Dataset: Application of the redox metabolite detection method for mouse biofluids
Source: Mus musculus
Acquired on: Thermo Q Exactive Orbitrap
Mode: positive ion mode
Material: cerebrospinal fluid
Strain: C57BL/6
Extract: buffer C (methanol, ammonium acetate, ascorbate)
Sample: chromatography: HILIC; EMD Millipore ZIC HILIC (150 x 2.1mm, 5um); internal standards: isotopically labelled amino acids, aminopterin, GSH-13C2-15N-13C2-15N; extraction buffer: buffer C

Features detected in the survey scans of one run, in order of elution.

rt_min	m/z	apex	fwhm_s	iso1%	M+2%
5.09	220.133	2.3e4	20	-	-
5.09	120.044	2.0e4	24	-	-
5.09	234.149	1.8e4	14	-	-
5.09	262.165	1.7e4	14	-	-
5.09	426.209	1.7e4	17	-	-
5.12	370.431	2.4e4	47	-	-
5.12	277.237	2.2e4	38	-	-
5.14	140.118	3.4e4	172	-	-
5.14	405.299	3.2e4	131	-	-
5.14	177.112	2.2e4	39	-	-
5.17	752.513	2.9e4	124	-	-
5.17	535.264	2.7e4	95	-	-
5.17	489.360	2.4e4	48	-	-
5.17	496.420	2.1e4	47	-	-
5.17	832.238	2.0e4	27	-	-
5.17	272.258	2.0e4	12	-	-
5.17	527.434	1.9e4	12	-	-
5.17	490.400	1.9e4	15	-	-
5.17	127.087	1.8e4	17	-	-
5.17	256.175	1.7e4	12	-	-
5.19	182.104	5.5e4	17	-	-
5.19	334.338	2.5e4	53	-	-
5.19	314.146	2.2e4	14	-	-
5.19	103.956	1.8e4	14	-	-
5.19	238.180	1.7e4	18	-	-
5.19	133.101	1.7e4	12	-	-
5.19	164.107	1.6e4	12	-	-
5.22	189.073	6.8e4	21	-	-
5.22	252.159	2.9e4	204	-	-
5.22	472.339	2.9e4	145	-	-
5.22	337.143	2.7e4	80	-	-
5.22	304.899	2.3e4	39	-	-
5.22	278.247	2.1e4	24	-	-
5.22	212.164	2.1e4	20	-	-
5.24	142.086	2.5e4	238	-	-
5.27	98.984	4.0e4	27	-	-
5.27	228.098	2.9e4	20	-	-
5.27	232.081	2.4e4	26	-	-
5.27	234.917	2.4e4	69	-	-
5.27	239.128	2.3e4	71	-	-
5.27	293.195	2.1e4	12	-	-
5.27	849.770	2.0e4	11	-	-
5.27	166.107	2.0e4	12	-	-
5.27	156.102	1.5e4	14	-	-
5.29	138.049	4.9e4	23	-	-
5.29	155.047	2.5e4	77	-	-
5.29	203.143	2.3e4	145	-	-
5.29	338.341	2.0e4	17	-	-
5.29	221.074	1.6e4	6	-	-
5.32	168.138	1.9e4	36	-	-
5.34	200.201	1.9e4	38	-	-
5.34	145.122	1.9e4	20	-	-
5.37	155.081	2.2e4	35	-	-
5.40	439.382	1.9e4	20	-	-
5.40	72.081	1.8e4	17	-	-
5.40	432.105	1.7e4	9	-	-
5.42	117.139	2.8e4	21	-	-
5.42	444.308	2.7e4	30	-	-
5.42	658.508	2.2e4	12	-	-
5.42	461.272	2.1e4	21	-	-
5.42	294.263	1.9e4	12	-	-
5.42	174.112	1.8e4	18	-	-
5.42	352.305	1.5e4	30	-	-
5.42	476.321	1.4e4	9	-	-
5.42	483.408	1.4e4	12	-	-
5.45	346.310	2.1e4	39	-	-
5.45	165.091	1.8e4	17	-	-
5.45	133.101	1.8e4	20	-	-
5.45	293.174	1.6e4	12	-	-
5.47	143.154	6.2e4	47	-	-
5.47	129.066	3.5e4	39	-	-
5.47	471.104	2.3e4	15	-	-
5.47	184.068	2.2e4	8	-	-
5.47	616.477	2.0e4	12	-	-
5.47	140.013	1.8e4	23	-	-
5.47	221.138	1.8e4	27	-	-
5.47	129.091	1.6e4	24	-	-
5.50	121.072	4.1e4	20	-	-
5.50	111.055	3.6e4	26	-	-
5.50	425.287	3.5e4	15	-	-
5.50	165.062	3.0e4	20	-	-
5.50	158.190	2.9e4	72	-	-
5.50	181.040	2.8e4	20	-	-
5.50	242.284	2.3e4	35	-	-
5.52	521.381	6.3e4	42	-	-
5.52	425.214	2.6e4	35	-	-
5.52	213.185	2.1e4	18	-	-
5.52	182.009	1.8e4	15	-	-
5.55	293.195	2.6e4	30	-	-
5.55	832.239	2.1e4	20	-	-
5.55	215.164	1.9e4	50	-	-
5.55	175.131	1.8e4	14	-	-
5.55	881.752	1.6e4	15	-	-
5.57	138.116	5.1e4	27	-	-
5.57	413.265	2.8e4	35	-	-
5.57	200.045	2.6e4	14	-	-
5.57	354.123	2.3e4	81	-	-
5.57	125.107	1.9e4	53	-	-
5.57	224.185	1.9e4	12	-	-
5.57	262.165	1.7e4	27	-	-
